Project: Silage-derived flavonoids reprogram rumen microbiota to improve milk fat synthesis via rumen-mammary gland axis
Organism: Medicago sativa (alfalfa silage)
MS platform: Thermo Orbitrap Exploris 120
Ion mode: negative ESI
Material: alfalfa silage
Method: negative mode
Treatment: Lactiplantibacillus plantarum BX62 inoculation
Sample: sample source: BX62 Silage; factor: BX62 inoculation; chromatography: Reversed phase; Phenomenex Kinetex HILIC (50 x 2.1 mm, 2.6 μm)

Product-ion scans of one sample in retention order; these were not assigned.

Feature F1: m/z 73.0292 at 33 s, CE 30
72.9931 (1)
73.0292 (100)

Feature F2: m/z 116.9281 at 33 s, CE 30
73.0292 (100)
99.0083 (11)

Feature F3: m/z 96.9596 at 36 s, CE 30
78.9587 (6)
96.9597 (100)

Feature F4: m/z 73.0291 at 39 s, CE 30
44.9981 (1)
73.0292 (100)

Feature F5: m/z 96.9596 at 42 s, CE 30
69.0344 (1)
78.9588 (6)
96.9597 (100)

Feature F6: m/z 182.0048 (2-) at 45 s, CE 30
59.0135 (2)
79.9570 (44)
95.9519 (100)
96.9597 (23)
97.9477 (2)
108.0212 (46)
109.0297 (8)
121.0290 (5)
137.0239 (3)
138.0555 (13)
152.0109 (100)
153.0175 (13)
166.0265 (4)
182.0048 (73)
210.9911 (3)

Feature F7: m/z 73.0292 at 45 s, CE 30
44.9981 (3)
73.0292 (100)

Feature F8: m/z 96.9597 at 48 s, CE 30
69.0343 (2)
78.9587 (6)
96.9597 (100)

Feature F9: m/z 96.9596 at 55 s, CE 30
69.0344 (2)
78.9588 (6)
96.9597 (100)

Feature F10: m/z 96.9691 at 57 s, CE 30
69.0343 (27)
78.9588 (100)

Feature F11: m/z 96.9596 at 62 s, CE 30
69.0344 (2)
78.9587 (6)
96.9597 (100)

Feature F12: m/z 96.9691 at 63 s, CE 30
69.0343 (29)
78.9588 (100)

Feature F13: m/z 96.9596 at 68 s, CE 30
69.0344 (2)
78.9588 (6)
96.9597 (100)

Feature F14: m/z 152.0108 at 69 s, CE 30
108.0212 (26)
109.0289 (100)
152.0109 (11)

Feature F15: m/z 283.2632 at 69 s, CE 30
268.0363 (2)
283.2629 (100)

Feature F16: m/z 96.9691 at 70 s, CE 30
69.0344 (36)
78.9588 (100)

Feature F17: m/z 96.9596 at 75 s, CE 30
69.0344 (2)
78.9588 (6)
96.9597 (100)

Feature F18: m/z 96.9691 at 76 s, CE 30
69.0344 (23)
78.9588 (100)

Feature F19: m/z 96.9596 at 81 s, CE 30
69.0344 (1)
78.9588 (7)
96.9597 (100)

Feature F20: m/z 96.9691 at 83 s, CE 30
69.0343 (11)
78.9588 (100)

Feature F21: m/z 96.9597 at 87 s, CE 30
69.0344 (1)
78.9588 (7)
96.9597 (100)

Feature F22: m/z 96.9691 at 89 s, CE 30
69.0343 (7)
78.9587 (100)

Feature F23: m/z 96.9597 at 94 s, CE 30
78.9587 (7)
96.9597 (100)

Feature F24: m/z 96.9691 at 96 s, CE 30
78.9587 (100)

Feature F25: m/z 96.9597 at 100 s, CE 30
78.9587 (8)
96.9597 (100)

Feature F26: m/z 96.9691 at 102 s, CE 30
78.9587 (100)

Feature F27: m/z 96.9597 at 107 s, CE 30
78.9587 (7)
96.9597 (100)

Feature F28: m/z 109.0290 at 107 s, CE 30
108.0213 (2)
109.0290 (100)

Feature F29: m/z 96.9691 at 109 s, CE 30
78.9588 (100)

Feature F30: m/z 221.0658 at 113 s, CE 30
59.0136 (2)
74.0245 (3)
133.0687 (100)
134.0720 (10)
135.0643 (4)

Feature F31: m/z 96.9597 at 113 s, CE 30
78.9587 (8)
96.9597 (100)

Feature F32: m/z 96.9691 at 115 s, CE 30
78.9587 (100)

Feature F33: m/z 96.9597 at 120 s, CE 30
78.9588 (7)
96.9597 (100)

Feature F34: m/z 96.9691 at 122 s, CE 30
78.9588 (100)

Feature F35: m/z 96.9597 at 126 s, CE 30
78.9588 (7)
96.9597 (100)

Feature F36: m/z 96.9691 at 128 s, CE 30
78.9587 (100)

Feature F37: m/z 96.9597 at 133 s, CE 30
78.9588 (8)
96.9598 (100)

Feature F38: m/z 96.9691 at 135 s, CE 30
78.9587 (100)

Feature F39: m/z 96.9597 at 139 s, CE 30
69.0344 (1)
78.9587 (8)
96.9597 (100)

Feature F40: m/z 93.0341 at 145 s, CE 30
92.0503 (1)
93.0341 (100)

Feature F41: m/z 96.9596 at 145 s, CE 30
78.9587 (9)
96.9597 (100)

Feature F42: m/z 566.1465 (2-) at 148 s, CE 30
125.0235 (38)
127.0394 (94)
139.0031 (65)
145.0498 (35)
155.0344 (76)
173.0451 (35)
175.0238 (87)
199.0237 (97)
217.0348 (53)
229.0501 (29)
303.0698 (26)
387.0919 (26)
420.1185 (32)
421.1235 (100)
463.1317 (37)
709.1825 (43)
727.1896 (88)
728.1962 (26)

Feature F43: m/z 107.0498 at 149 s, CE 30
106.0420 (1)
107.0498 (100)

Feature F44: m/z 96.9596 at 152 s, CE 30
78.9587 (8)
96.9597 (100)

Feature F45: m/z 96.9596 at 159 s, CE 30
69.0343 (1)
78.9587 (9)
96.9597 (100)

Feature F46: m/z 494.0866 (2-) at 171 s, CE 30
113.0239 (12)
157.0137 (2)
175.0233 (3)
175.0396 (5)
193.0338 (4)
193.0502 (5)
285.0390 (100)
286.0424 (13)
315.0492 (3)
351.0555 (8)
397.0570 (4)
406.0623 (4)
494.0843 (4)
509.0759 (12)
510.0799 (2)
527.0894 (8)
703.1328 (10)
704.1363 (3)

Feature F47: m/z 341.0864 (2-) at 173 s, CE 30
75.0084 (7)
85.0292 (16)
87.0084 (6)
113.0239 (5)
129.0188 (7)
135.0295 (8)
152.0109 (24)
164.0472 (24)
179.0551 (100)
193.0507 (8)
205.0333 (8)
223.0625 (70)
296.0704 (31)
296.5723 (21)
310.0191 (6)
314.0416 (11)
329.0652 (22)
330.0694 (7)

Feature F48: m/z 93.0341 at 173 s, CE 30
93.0341 (100)

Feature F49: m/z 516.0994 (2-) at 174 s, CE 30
113.0239 (17)
157.0134 (3)
175.0234 (4)
175.0396 (7)
193.0341 (6)
193.0506 (4)
299.0179 (7)
314.0417 (22)
315.0477 (8)
329.0650 (100)
330.0686 (15)
351.0557 (11)
428.0771 (3)
509.0758 (17)
510.0788 (3)
516.0965 (4)
527.0906 (8)
703.1322 (11)

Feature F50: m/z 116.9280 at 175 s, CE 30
73.0292 (13)
74.0246 (1)
99.0084 (1)
99.9254 (4)
116.9281 (100)

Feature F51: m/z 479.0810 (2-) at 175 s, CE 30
101.0240 (3)
113.0240 (17)
145.0289 (10)
157.0137 (3)
163.0391 (5)
175.0237 (4)
193.0325 (6)
269.0442 (20)
270.0472 (3)
285.0390 (100)
286.0423 (14)
351.0547 (12)
397.0570 (5)
406.0634 (4)
479.0811 (5)
509.0757 (12)
527.0856 (11)
673.1210 (7)

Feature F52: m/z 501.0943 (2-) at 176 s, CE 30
113.0239 (19)
134.0368 (2)
157.0134 (4)
175.0233 (3)
175.0395 (6)
193.0339 (6)
193.0504 (5)
284.0312 (26)
285.0373 (9)
299.0545 (100)
300.0580 (14)
329.0650 (4)
351.0551 (10)
509.0758 (15)
510.0799 (3)
527.0906 (7)
703.1332 (7)

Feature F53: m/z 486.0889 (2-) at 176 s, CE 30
113.0240 (12)
157.0137 (3)
175.0395 (3)
193.0341 (4)
193.0504 (4)
269.0443 (100)
270.0476 (14)
351.0558 (7)
509.0761 (15)
510.0791 (3)
527.0917 (7)
703.1331 (11)
704.1375 (4)

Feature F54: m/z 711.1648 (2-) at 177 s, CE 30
165.0550 (13)
175.0400 (6)
193.0512 (28)
195.0651 (10)
245.0918 (8)
314.0422 (13)
315.0483 (8)
329.0648 (100)
330.0687 (15)
341.1006 (4)
351.0559 (15)
509.0758 (26)
516.0983 (22)
516.6004 (8)
527.0901 (9)
703.1325 (34)
704.1313 (7)
1033.2013 (5)

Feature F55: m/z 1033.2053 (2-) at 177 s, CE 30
157.0134 (11)
175.0237 (10)
193.0340 (24)
193.0505 (8)
289.0542 (3)
315.0494 (5)
329.0653 (9)
333.0446 (7)
351.0552 (26)
447.0764 (4)
465.0873 (7)
509.0755 (90)
510.0794 (9)
527.0917 (28)
703.1324 (100)
704.1357 (15)
839.1476 (11)
1033.2043 (49)

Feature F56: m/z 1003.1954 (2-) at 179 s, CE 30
157.0135 (12)
175.0237 (11)
193.0343 (24)
193.0508 (8)
285.0388 (4)
299.0542 (7)
333.0450 (8)
351.0551 (28)
447.0765 (4)
465.0873 (7)
509.0756 (100)
510.0787 (9)
527.0910 (31)
673.1216 (13)
703.1325 (98)
704.1357 (15)
809.1379 (10)
1003.1929 (58)

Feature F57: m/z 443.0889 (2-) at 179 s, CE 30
99.0084 (11)
113.0240 (14)
149.0238 (4)
164.0471 (14)
175.0239 (5)
190.0262 (3)
205.0497 (10)
208.0371 (4)
223.0602 (40)
224.0637 (4)
299.0184 (10)
314.0419 (30)
315.0475 (8)
329.0651 (100)
330.0686 (17)
333.0445 (7)
351.0553 (5)
557.1142 (3)

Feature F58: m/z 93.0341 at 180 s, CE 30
93.0341 (100)

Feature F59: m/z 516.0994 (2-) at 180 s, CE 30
113.0239 (17)
175.0234 (3)
175.0397 (6)
191.0552 (4)
193.0342 (6)
193.0506 (4)
299.0181 (6)
314.0416 (18)
315.0486 (8)
329.0651 (100)
330.0685 (16)
351.0556 (11)
428.0750 (3)
509.0759 (18)
510.0782 (3)
516.0988 (3)
527.0904 (8)
703.1334 (12)

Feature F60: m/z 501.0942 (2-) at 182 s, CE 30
113.0239 (27)
145.0290 (12)
163.0391 (7)
175.0234 (6)
193.0329 (12)
284.0314 (14)
299.0548 (68)
300.0591 (10)
314.0415 (17)
315.0485 (9)
329.0651 (100)
330.0684 (17)
351.0551 (18)
501.0916 (6)
509.0759 (29)
527.0877 (15)
673.1215 (9)
703.1339 (8)
